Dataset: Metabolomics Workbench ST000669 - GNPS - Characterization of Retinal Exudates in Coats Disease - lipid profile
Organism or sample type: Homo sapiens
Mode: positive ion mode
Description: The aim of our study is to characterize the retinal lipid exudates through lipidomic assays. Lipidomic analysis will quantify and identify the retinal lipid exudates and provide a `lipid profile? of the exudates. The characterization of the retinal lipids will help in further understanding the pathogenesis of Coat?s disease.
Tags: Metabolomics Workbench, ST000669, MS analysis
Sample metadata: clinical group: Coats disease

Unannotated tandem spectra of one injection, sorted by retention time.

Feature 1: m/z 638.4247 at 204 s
mass/charge | int %
---: | ---:
59.0622 | 20.9
297.1323 | 2.0
353.1865 | 6.9
354.1898 | 7.1
393.0873 | 2.3
526.1928 | 7.1
578.1985 | 7.9
578.4147 | 2.0
581.2676 | 2.7
582.2444 | 5.9
582.2769 | 12.1
583.2531 | 3.1
585.2658 | 2.8
638.4245 | 100.0

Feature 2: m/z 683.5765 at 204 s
mass/charge | int %
---: | ---:
339.2868 | 100.0
367.2808 | 77.0
399.2571 | 19.0
621.2011 | 6.3
623.1625 | 5.5
623.1913 | 25.4
637.2989 | 4.2
638.3044 | 4.3
641.2103 | 9.4
666.3442 | 6.1
683.5815 | 7.3

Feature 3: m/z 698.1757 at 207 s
mass/charge | int %
---: | ---:
311.2918 | 7.1
498.1455 | 5.2
521.1393 | 19.1
594.1671 | 20.5
612.1923 | 4.6
638.1594 | 100.0
656.1361 | 7.2
656.1684 | 31.3
698.1813 | 75.2

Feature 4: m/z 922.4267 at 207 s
mass/charge | int %
---: | ---:
521.1319 | 2.7
594.1622 | 12.4
638.1575 | 62.6
656.1639 | 26.9
922.4315 | 100.0

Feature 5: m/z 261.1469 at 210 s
mass/charge | int %
---: | ---:
54.9871 | 11.0
98.9761 | 100.0
99.9779 | 22.3
140.0009 | 17.6
141.0091 | 5.0
158.9921 | 32.1
159.9984 | 43.3
177.0074 | 8.5
200.0195 | 12.0
200.0600 | 6.0
201.0244 | 18.0
201.0628 | 12.0

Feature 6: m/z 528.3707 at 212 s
mass/charge | int %
---: | ---:
137.0708 | 4.5
165.0914 | 8.2
245.0525 | 44.7
431.3781 | 8.7
468.1999 | 11.9
511.3381 | 100.0

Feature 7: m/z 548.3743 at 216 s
mass/charge | int %
---: | ---:
119.0856 | 17.4
133.0631 | 4.2
251.2020 | 6.6
279.2313 | 7.7
307.1059 | 2.7
397.1945 | 4.2
397.2101 | 2.3
411.1759 | 2.5
489.2481 | 3.9
495.4120 | 2.6
531.2719 | 45.1
531.4180 | 3.8
531.4457 | 13.8
548.3741 | 100.0

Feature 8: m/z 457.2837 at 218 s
mass/charge | int %
---: | ---:
173.0416 | 14.1
285.1605 | 6.3
323.2253 | 100.0
337.0814 | 7.9
341.2390 | 18.9
397.2519 | 4.8
397.2708 | 14.8
397.2949 | 27.8
415.2931 | 13.6
457.2852 | 94.0

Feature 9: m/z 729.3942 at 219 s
mass/charge | int %
---: | ---:
59.0621 | 6.0
184.0733 | 4.8
413.2534 | 1.0
616.1762 | 22.2
669.0582 | 2.2
669.0991 | 11.5
687.1011 | 4.2
711.4734 | 2.4
729.3931 | 100.0

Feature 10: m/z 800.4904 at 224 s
mass/charge | int %
---: | ---:
59.0624 | 6.7
149.0228 | 5.4
150.0264 | 2.5
167.0352 | 2.4
261.1471 | 1.3
279.1559 | 1.4
280.1594 | 1.3
391.2865 | 10.8
392.2865 | 19.2
393.2896 | 11.5
442.3177 | 1.6
616.1820 | 2.4
782.5684 | 2.7
800.4942 | 100.0

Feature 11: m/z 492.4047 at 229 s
mass/charge | int %
---: | ---:
102.1278 | 100.0
251.0468 | 4.0
307.1043 | 5.7
363.1699 | 15.4
419.2318 | 8.7
475.2924 | 15.6
492.4012 | 32.0

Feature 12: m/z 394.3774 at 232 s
mass/charge | int %
---: | ---:
59.0623 | 100.0
71.0860 | 4.7
149.0233 | 20.5
150.0237 | 17.9
151.0280 | 27.2
152.0292 | 6.9
195.1209 | 17.3
335.2983 | 6.0
377.3231 | 13.1
377.3391 | 5.0
394.3792 | 55.2

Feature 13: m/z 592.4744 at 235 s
mass/charge | int %
---: | ---:
184.0728 | 5.2
279.2318 | 4.2
337.3100 | 61.3
369.3481 | 24.0
403.3533 | 5.5
495.3925 | 4.5
512.4176 | 4.3
532.3115 | 7.8
539.4488 | 4.4
557.4529 | 6.9
574.4540 | 9.4
575.4457 | 30.5
575.4803 | 4.4
592.4727 | 100.0

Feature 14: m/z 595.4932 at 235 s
mass/charge | int %
---: | ---:
233.2237 | 5.2
243.2123 | 6.0
261.2227 | 10.0
279.2312 | 100.0
281.2479 | 5.3
297.2412 | 60.4
299.2571 | 8.8
488.0564 | 5.4
542.4673 | 6.8
560.4714 | 31.5
577.4801 | 9.3
578.4810 | 30.9
585.2614 | 5.3
595.4890 | 66.2

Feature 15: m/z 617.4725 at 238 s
mass/charge | int %
---: | ---:
319.2238 | 6.8
499.1534 | 12.2
557.1622 | 4.5
558.1662 | 65.5
617.4734 | 100.0

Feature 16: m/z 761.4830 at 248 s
mass/charge | int %
---: | ---:
179.1066 | 4.4
219.1743 | 82.1
688.3924 | 3.5
744.4624 | 10.4
761.4819 | 100.0

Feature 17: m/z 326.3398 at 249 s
mass/charge | int %
---: | ---:
89.0623 | 0.9
256.2610 | 13.9
270.2817 | 1.0
309.2078 | 4.3
309.2333 | 3.2
326.3415 | 100.0

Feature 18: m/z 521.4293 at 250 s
mass/charge | int %
---: | ---:
59.0621 | 100.0
129.0955 | 11.5
130.1673 | 11.5
149.0193 | 14.8
256.9711 | 13.0
310.2778 | 14.2
367.3732 | 19.4
391.2820 | 20.0
461.2789 | 13.0
461.3183 | 26.1
461.3555 | 34.7
463.3743 | 26.1
479.1882 | 14.8
504.4052 | 40.9

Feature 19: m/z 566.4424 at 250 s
mass/charge | int %
---: | ---:
88.1125 | 4.8
147.1175 | 3.5
215.1783 | 3.8
369.3495 | 76.5
548.3745 | 68.8
566.4420 | 100.0

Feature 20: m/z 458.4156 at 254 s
mass/charge | int %
---: | ---:
88.1119 | 100.0
173.0409 | 15.3
281.2480 | 6.6
283.2477 | 11.3
286.1734 | 6.9
299.2531 | 11.6
338.0823 | 7.5
398.2986 | 92.9
415.2955 | 8.0
416.3077 | 19.4
441.3163 | 5.9
441.3455 | 10.3
441.3760 | 21.4
458.4146 | 59.0

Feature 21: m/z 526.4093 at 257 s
mass/charge | int %
---: | ---:
133.0629 | 10.7
136.0854 | 3.9
177.0903 | 69.4
327.1793 | 17.1
466.3183 | 3.4
473.4312 | 4.3
485.1943 | 8.7
491.4100 | 4.4
491.4503 | 6.1
509.3957 | 3.9
526.4133 | 100.0

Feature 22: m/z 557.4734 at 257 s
mass/charge | int %
---: | ---:
59.0631 | 12.6
69.0750 | 5.9
177.1677 | 12.5
377.2733 | 9.1
395.2870 | 14.0
419.4300 | 57.8
437.3108 | 4.9
437.4398 | 100.0
465.4231 | 85.4
465.4446 | 8.5
496.9523 | 15.7
497.1946 | 5.2
497.2701 | 5.2
539.4555 | 5.5

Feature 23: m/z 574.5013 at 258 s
mass/charge | int %
---: | ---:
297.2817 | 5.2
325.3110 | 5.1
353.3368 | 5.0
369.3533 | 15.8
401.4147 | 14.0
419.4227 | 46.0
437.4359 | 100.0
465.4274 | 44.9
521.4565 | 13.1
539.4648 | 31.7
557.4727 | 87.7
574.4969 | 50.6

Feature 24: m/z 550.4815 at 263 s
mass/charge | int %
---: | ---:
88.1132 | 34.6
463.3742 | 2.4
490.2585 | 4.8
497.4308 | 4.2
508.2682 | 1.5
509.3654 | 1.8
515.4336 | 2.7
515.4486 | 1.7
533.4213 | 3.0
533.4529 | 10.4
550.4805 | 100.0

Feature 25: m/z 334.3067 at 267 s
mass/charge | int %
---: | ---:
88.1099 | 1.1
131.0820 | 3.9
207.1372 | 14.2
222.1555 | 8.5
227.1179 | 1.7
239.0804 | 5.3
241.0934 | 3.5
255.1095 | 6.1
256.9628 | 25.3
283.1073 | 7.7
299.1425 | 15.8
300.1349 | 3.9
334.3061 | 100.0

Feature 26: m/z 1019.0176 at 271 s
mass/charge | int %
---: | ---:
343.3477 | 4.3
344.3491 | 100.0
681.6812 | 83.0
1019.0120 | 18.7

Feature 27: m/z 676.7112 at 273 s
mass/charge | int %
---: | ---:
303.3054 | 5.3
304.3084 | 4.7
321.3157 | 11.8
322.3191 | 10.6
338.3418 | 100.0
339.3454 | 99.8
616.1747 | 5.1

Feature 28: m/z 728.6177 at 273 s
mass/charge | int %
---: | ---:
149.0236 | 39.8
167.0343 | 12.7
261.1483 | 5.0
279.1585 | 11.7
391.2842 | 100.0

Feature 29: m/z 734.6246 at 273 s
mass/charge | int %
---: | ---:
173.0412 | 4.1
184.0733 | 6.1
285.1678 | 10.1
396.3957 | 7.8
397.2919 | 100.0
397.3966 | 8.7
415.3030 | 16.8
616.1798 | 7.8
734.6240 | 74.0

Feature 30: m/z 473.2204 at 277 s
mass/charge | int %
---: | ---:
147.0201 | 12.3
147.1165 | 4.1
165.0307 | 4.8
229.0021 | 4.6
305.0338 | 4.9
361.0962 | 11.2
417.1589 | 100.0
473.2211 | 42.3
